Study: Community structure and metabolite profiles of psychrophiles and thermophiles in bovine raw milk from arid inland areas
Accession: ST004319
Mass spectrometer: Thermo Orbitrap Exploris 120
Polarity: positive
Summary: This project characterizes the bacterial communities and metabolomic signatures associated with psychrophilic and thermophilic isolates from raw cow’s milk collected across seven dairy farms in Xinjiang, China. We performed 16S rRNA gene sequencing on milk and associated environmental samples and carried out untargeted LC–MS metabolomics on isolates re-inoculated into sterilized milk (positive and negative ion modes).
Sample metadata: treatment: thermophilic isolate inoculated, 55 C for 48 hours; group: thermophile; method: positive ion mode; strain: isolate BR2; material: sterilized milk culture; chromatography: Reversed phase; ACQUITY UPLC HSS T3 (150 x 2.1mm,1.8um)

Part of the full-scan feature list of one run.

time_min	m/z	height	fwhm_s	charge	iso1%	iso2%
7.37	864.6139	2.7e5	4	-	-	-
7.37	607.4597	2.6e5	5	-	-	-
7.37	959.6896	2.5e5	3	-	-	-
7.37	798.3193	2.5e5	2	-	-	-
7.37	612.9164	2.5e5	2	-	-	-
7.37	533.2817	2.3e5	2	-	-	-
7.37	397.2515	2.2e5	2	-	-	-
7.37	226.1808	1.5e5	2	-	-	-
7.38	798.0748	2.7e5	3	-	-	-
7.38	713.2368	2.6e5	6	-	-	-
7.38	663.6113	2.3e5	11	-	-	-
7.38	538.8690	1.8e5	2	-	-	-
7.38	853.7990	3.8e5	7	-	-	-
7.38	546.3709	2.8e5	8	-	-	-
7.38	749.5236	2.6e5	2	-	-	-
7.39	727.5122	4.4e5	6	-	-	-
7.39	782.9558	3.5e5	11	-	-	-
7.39	973.1995	3.1e5	7	-	-	-
7.39	414.2921	2.8e5	7	-	-	-
7.39	715.4297	2.5e5	21	-	-	-
7.39	741.4460	2.5e5	8	-	-	-
7.39	424.4527	2.2e5	4	-	-	-
7.39	316.3221	2.1e5	6	-	-	-
7.39	368.4262	2.0e5	3	-	-	-
7.39	733.6125	2.0e5	6	-	-	-
7.39	102.1280	2.0e5	3	-	-	-
7.39	862.0337	4.7e5	8	-	-	-
7.39	972.9493	3.8e5	10	-	-	-
7.39	702.5186	2.9e5	8	2	93	-
7.39	939.5990	2.9e5	5	-	-	-
7.39	861.8319	2.8e5	6	-	-	-
7.39	860.8107	2.4e5	6	-	-	-
7.39	909.5468	2.4e5	19	-	-	-
7.39	836.8023	2.2e5	2	-	-	-
7.39	539.3690	2.2e5	4	-	-	-
7.39	854.3926	2.1e5	6	-	-	-
7.39	508.5830	2.1e5	1	-	-	-
7.39	437.3791	2.0e5	7	-	-	-
7.39	139.9883	1.8e5	4	-	-	-
7.40	934.6429	2.6e5	6	-	-	-
7.40	854.5904	2.5e5	5	-	-	-
7.40	537.3920	2.1e5	3	-	-	-
7.40	725.0339	1.8e5	5	-	-	-
7.40	458.3185	4.6e5	5	-	-	-
7.40	628.4651	4.6e5	7	-	-	-
7.40	797.5825	4.5e5	5	-	-	-
7.40	427.2468	4.4e5	3	-	-	-
7.40	109.5219	3.2e5	3	-	-	-
7.40	836.6052	2.3e5	3	-	-	-
7.40	717.5227	2.0e5	3	-	-	-
7.40	632.1084	1.8e5	4	-	-	-
7.41	607.4234	3.7e5	5	-	-	-
7.41	972.2002	3.5e5	4	-	-	-
7.41	633.4201	3.1e5	8	-	-	-
7.41	707.2586	2.4e5	3	-	-	-
7.41	817.3813	1.9e5	3	-	-	-
7.41	664.6244	1.7e5	3	-	-	-
7.41	628.5005	1.6e5	2	-	-	-
7.42	659.2902	3.4e5	2	-	-	-
7.42	856.0167	2.4e5	5	-	-	-
7.42	854.1925	2.3e5	3	-	-	-
7.42	401.2198	1.9e5	3	-	-	-
7.42	680.6238	1.6e5	2	-	-	-
7.42	654.3346	3.9e5	2	-	-	-
7.42	881.7536	2.3e5	2	-	-	-
7.42	829.1907	2.1e5	3	-	-	-
7.42	617.4335	2.0e5	3	-	-	-
7.43	973.9376	4.3e5	6	-	-	-
7.43	541.4158	2.7e5	8	-	-	-
7.43	529.3456	2.3e5	3	-	-	-
7.43	749.0249	2.2e5	1	-	-	-
7.43	691.1584	2.2e5	3	-	-	-
7.43	396.3719	2.0e5	4	-	-	-
7.43	783.1575	1.9e5	3	-	-	-
7.43	974.1880	3.3e5	3	-	-	-
7.43	849.6017	2.8e5	2	-	-	-
7.44	779.1522	1.8e5	3	-	-	-
7.44	551.3274	2.4e5	3	-	-	-
7.44	817.7824	2.4e5	5	-	-	-
7.44	685.3606	2.1e5	2	-	-	-
7.44	714.2339	1.6e5	3	-	-	-
7.45	781.5662	4.4e5	3	-	-	-
7.45	100.1737	2.6e5	19	-	-	-
7.45	294.2802	2.4e5	3	-	-	-
7.45	973.4436	2.3e5	2	-	-	-
7.45	573.9083	2.3e5	7	-	-	-
7.45	508.5833	1.9e5	3	-	-	-
7.45	640.2169	1.9e5	2	-	-	-
7.45	635.1313	1.8e5	2	-	-	-
7.45	741.4467	1.7e5	2	-	-	-
7.45	822.5723	2.2e5	4	-	-	-
7.45	163.9912	1.5e5	2	-	-	-
7.46	971.9603	2.6e5	7	-	-	-
7.46	839.4175	2.1e5	2	-	-	-
7.46	967.2023	2.6e5	8	-	-	-
7.46	818.3741	2.0e5	2	-	-	-
7.47	797.0818	3.2e5	2	-	-	-
7.47	962.6954	1.8e5	3	-	-	-
7.47	853.9954	3.0e5	2	-	-	-
7.47	777.3687	2.8e5	8	-	-	-
7.47	861.6360	2.5e5	1	-	-	-
7.48	840.2097	2.3e5	2	-	-	-
